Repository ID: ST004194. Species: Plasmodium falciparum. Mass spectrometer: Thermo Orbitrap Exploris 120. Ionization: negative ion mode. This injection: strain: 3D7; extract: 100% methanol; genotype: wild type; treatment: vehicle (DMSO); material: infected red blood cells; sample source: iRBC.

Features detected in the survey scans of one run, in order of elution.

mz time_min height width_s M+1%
292.203 11.36 1.9e5 28 -
481.087 11.36 1.1e5 6 -
659.114 11.36 1.1e5 8 -
233.067 11.36 8.8e4 21 -
440.081 11.36 7.0e4 9 -
248.984 11.38 5.5e5 9 -
435.227 11.38 4.8e5 32 26
174.041 11.38 3.9e5 14 -
524.081 11.38 1.9e5 13 -
424.212 11.38 1.7e5 14 -
188.068 11.38 1.5e5 9 -
939.643 11.38 1.5e5 21 -
849.512 11.38 1.0e5 7 -
313.239 11.38 9.7e4 21 -
523.108 11.38 7.1e4 7 -
473.134 11.38 6.6e4 5 -
333.220 11.38 6.5e4 11 -
288.084 11.39 3.1e5 11 -
478.090 11.39 2.9e5 9 -
273.073 11.39 2.8e5 15 -
136.863 11.39 2.7e5 10 -
212.963 11.39 2.7e5 11 -
340.042 11.39 1.9e5 8 -
417.180 11.39 1.8e5 23 -
196.065 11.39 1.1e5 32 -
612.406 11.39 1.1e5 27 -
112.999 11.39 1.0e5 24 -
269.089 11.39 9.2e4 12 -
220.147 11.39 6.8e4 11 -
155.035 11.39 6.7e4 7 -
277.051 11.41 5.0e5 22 -
331.150 11.41 5.0e5 27 21
717.477 11.41 4.7e5 33 -
246.057 11.41 4.7e5 31 -
208.935 11.41 4.6e5 20 -
215.039 11.41 4.1e5 24 -
173.045 11.41 3.7e5 37 -
248.023 11.41 3.3e5 15 -
334.034 11.41 3.1e5 12 -
330.156 11.41 2.5e5 31 -
79.498 11.41 2.1e5 34 -
470.084 11.41 1.9e5 7 -
328.169 11.41 1.5e5 19 -
307.166 11.41 1.5e5 14 -
118.023 11.41 1.4e5 16 -
458.092 11.41 1.3e5 14 -
286.912 11.41 9.5e4 13 -
359.055 11.41 8.9e4 5 -
419.177 11.41 8.7e4 15 -
321.004 11.41 7.3e4 15 -
220.971 11.42 6.3e5 25 -
325.125 11.42 3.0e5 9 -
222.968 11.42 2.9e5 19 -
351.069 11.42 2.4e5 12 -
127.051 11.42 2.3e5 10 -
358.036 11.42 2.3e5 10 -
103.999 11.42 2.1e5 67 -
598.391 11.42 1.9e5 26 -
181.039 11.42 1.8e5 9 -
229.012 11.42 1.7e5 13 -
317.076 11.42 1.2e5 9 -
307.061 11.42 1.1e5 18 -
207.051 11.42 9.4e4 23 -
649.378 11.42 8.0e4 13 -
216.051 11.42 7.9e4 17 -
213.113 11.42 6.9e4 13 -
411.091 11.42 6.4e4 5 -
173.082 11.44 3.1e5 28 -
495.042 11.44 2.6e5 8 -
313.081 11.44 2.1e5 11 -
246.978 11.44 2.0e5 12 -
159.066 11.44 1.9e5 38 -
415.112 11.44 1.8e5 9 -
295.182 11.44 1.0e5 15 -
940.645 11.44 7.8e4 26 -
326.961 11.44 7.2e4 5 -
188.101 11.44 7.1e4 18 -
179.842 11.45 4.6e5 6 -
132.900 11.45 4.4e5 5 -
194.906 11.45 3.7e5 12 -
142.051 11.45 2.5e5 35 -
210.932 11.45 2.2e5 13 -
228.965 11.45 1.8e5 9 -
506.047 11.45 1.3e5 8 -
387.241 11.45 1.1e5 22 -
379.082 11.45 1.0e5 20 -
183.036 11.45 7.7e4 9 -
213.186 11.45 6.8e4 9 -
221.970 11.45 6.5e4 15 -
377.086 11.47 2.6e5 15 -
129.056 11.47 2.0e5 35 -
201.113 11.47 1.6e5 14 -
293.010 11.47 1.4e5 25 -
650.139 11.47 1.2e5 25 -
301.065 11.47 1.1e5 6 -
188.072 11.47 1.1e5 18 -
311.223 11.47 8.8e4 59 -
270.216 11.47 8.0e4 8 -
223.109 11.47 7.6e4 28 -
294.179 11.48 6.7e5 32 -
304.044 11.48 4.8e5 8 -
145.051 11.48 3.6e5 27 -
92.928 11.48 2.9e5 17 -
239.140 11.48 2.2e5 46 -
221.155 11.48 2.2e5 21 -
203.020 11.48 2.1e5 11 -
372.115 11.48 1.6e5 9 -
217.023 11.48 1.6e5 23 -
326.026 11.48 1.4e5 8 -
487.336 11.48 1.2e5 4 -
203.093 11.48 8.3e4 21 -
786.528 11.48 7.7e4 9 -
135.030 11.48 7.6e4 14 -
179.056 11.50 5.9e5 31 -
217.083 11.50 3.5e5 12 -
88.004 11.50 2.8e5 25 -
157.051 11.50 2.5e5 26 -
114.020 11.50 2.2e5 17 -
319.007 11.50 2.1e5 25 -
102.020 11.50 1.9e5 11 -
628.056 11.50 1.8e5 11 -
162.982 11.50 1.6e5 19 -
221.082 11.50 1.6e5 46 -
164.035 11.50 1.6e5 27 -
84.009 11.50 1.5e5 25 -
309.171 11.50 1.4e5 23 -
191.986 11.50 1.3e5 13 -
303.049 11.50 1.3e5 12 -
174.828 11.50 1.1e5 15 -
368.109 11.50 9.4e4 11 -
315.096 11.50 9.3e4 7 -
328.059 11.50 9.1e4 29 -
202.961 11.50 8.6e4 25 -
329.249 11.50 6.7e4 38 -
119.035 11.51 6.5e5 24 -
178.051 11.51 5.1e5 26 -
143.035 11.51 3.7e5 28 -
187.061 11.51 2.5e5 25 -
144.067 11.51 1.6e5 36 -
99.009 11.51 1.4e5 45 -
133.027 11.51 1.3e5 13 -
139.007 11.51 1.2e5 10 -
300.081 11.51 1.0e5 6 -
416.190 11.51 7.5e4 13 -
326.049 11.51 6.4e4 7 -
161.045 11.53 4.4e5 41 -
170.833 11.53 4.4e5 22 -
105.019 11.53 3.3e5 22 -
94.925 11.53 2.3e5 16 -
380.987 11.53 1.4e5 8 -
276.057 11.53 1.3e5 22 -
401.006 11.53 1.3e5 11 -
215.092 11.53 1.1e5 32 -
229.108 11.53 1.1e5 35 -
149.045 11.53 1.0e5 14 -
138.860 11.53 9.2e4 7 -
474.147 11.53 8.6e4 7 -
212.093 11.53 8.5e4 14 -
299.259 11.53 8.4e4 32 -
211.109 11.53 7.0e4 5 -
185.045 11.53 7.0e4 32 -
115.004 11.54 4.1e5 14 -
131.035 11.54 3.6e5 28 -
215.027 11.54 3.4e5 15 -
340.037 11.54 2.8e5 12 -
419.116 11.54 2.6e5 13 -
312.094 11.54 1.9e5 12 -
298.247 11.54 1.8e5 23 -
197.093 11.54 1.6e5 28 -
456.066 11.54 1.3e5 8 -
325.033 11.54 9.8e4 9 -
478.048 11.54 9.5e4 7 -
286.050 11.54 9.3e4 10 -
585.074 11.54 9.0e4 8 -
955.689 11.54 8.2e4 26 -
101.061 11.54 8.1e4 54 -
199.061 11.54 7.5e4 16 -
239.092 11.54 7.5e4 15 -
255.197 11.54 7.3e4 14 -
277.217 11.54 7.2e4 18 -
260.071 11.54 7.1e4 11 -
469.339 11.54 6.5e4 13 -
238.108 11.56 3.6e5 36 -
274.104 11.56 2.8e5 14 -
238.128 11.56 1.7e5 27 -
357.104 11.56 1.3e5 15 -
93.021 11.56 1.1e5 33 -
319.241 11.56 1.0e5 19 -
376.969 11.56 1.0e5 21 -
609.085 11.56 9.8e4 10 -
273.029 11.56 9.8e4 12 -
485.279 11.56 8.5e4 7 -
287.050 11.57 6.7e5 10 -
71.014 11.57 2.8e5 17 -
170.997 11.57 2.8e5 28 -
98.025 11.57 1.5e5 37 -
342.034 11.57 1.4e5 8 -
213.077 11.57 1.3e5 12 -
209.013 11.57 8.4e4 12 -
343.118 11.57 8.0e4 11 -
